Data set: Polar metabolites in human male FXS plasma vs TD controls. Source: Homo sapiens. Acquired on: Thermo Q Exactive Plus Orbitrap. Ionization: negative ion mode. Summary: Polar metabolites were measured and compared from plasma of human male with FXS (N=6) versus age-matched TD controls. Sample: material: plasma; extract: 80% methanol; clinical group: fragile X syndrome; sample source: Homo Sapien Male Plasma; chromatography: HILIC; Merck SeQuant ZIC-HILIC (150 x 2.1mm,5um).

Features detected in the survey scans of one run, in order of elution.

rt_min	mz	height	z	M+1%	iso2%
6.90	217.072	8.7e4	-	-	-
6.90	352.858	7.8e4	-	-	-
6.90	251.077	6.7e4	-	-	-
6.91	310.902	8.9e5	-	-	-
6.91	293.891	2.8e5	-	-	-
6.92	203.103	3.6e5	-	-	-
6.92	203.057	1.0e5	-	-	-
6.92	187.097	9.3e4	-	-	-
6.92	444.031	8.7e4	-	-	-
6.92	220.083	8.7e4	-	-	-
6.92	231.100	6.8e4	-	-	-
6.95	131.035	9.0e5	-	-	-
6.95	116.071	7.3e5	-	-	-
6.95	285.041	1.6e5	-	-	-
6.95	288.909	1.3e5	-	-	-
6.95	172.949	1.1e5	-	-	-
6.95	124.006	9.5e4	-	-	-
6.95	147.055	9.0e4	-	-	-
6.95	138.019	8.8e4	-	-	-
6.95	115.029	8.8e4	-	-	-
6.95	154.086	7.3e4	-	-	-
6.95	192.077	7.3e4	-	-	-
6.95	484.880	6.8e4	-	-	-
6.95	370.869	2.8e5	-	-	-
6.95	247.094	1.8e5	-	-	-
6.97	101.023	6.5e5	-	-	-
6.97	269.063	6.5e5	1	17	14
6.97	114.018	3.3e5	-	-	-
6.97	217.083	2.5e5	-	-	-
6.97	94.976	1.8e5	-	-	-
6.97	137.986	1.5e5	-	-	-
6.97	100.003	9.7e4	-	-	-
6.97	197.082	8.5e4	-	-	-
6.97	407.902	8.2e4	-	-	-
6.97	95.009	7.3e4	-	-	-
6.97	206.068	6.8e4	-	-	-
6.97	172.969	6.6e4	-	-	-
7.00	262.014	2.0e5	-	-	-
7.00	165.019	1.7e5	-	-	-
7.00	74.992	1.1e5	-	-	-
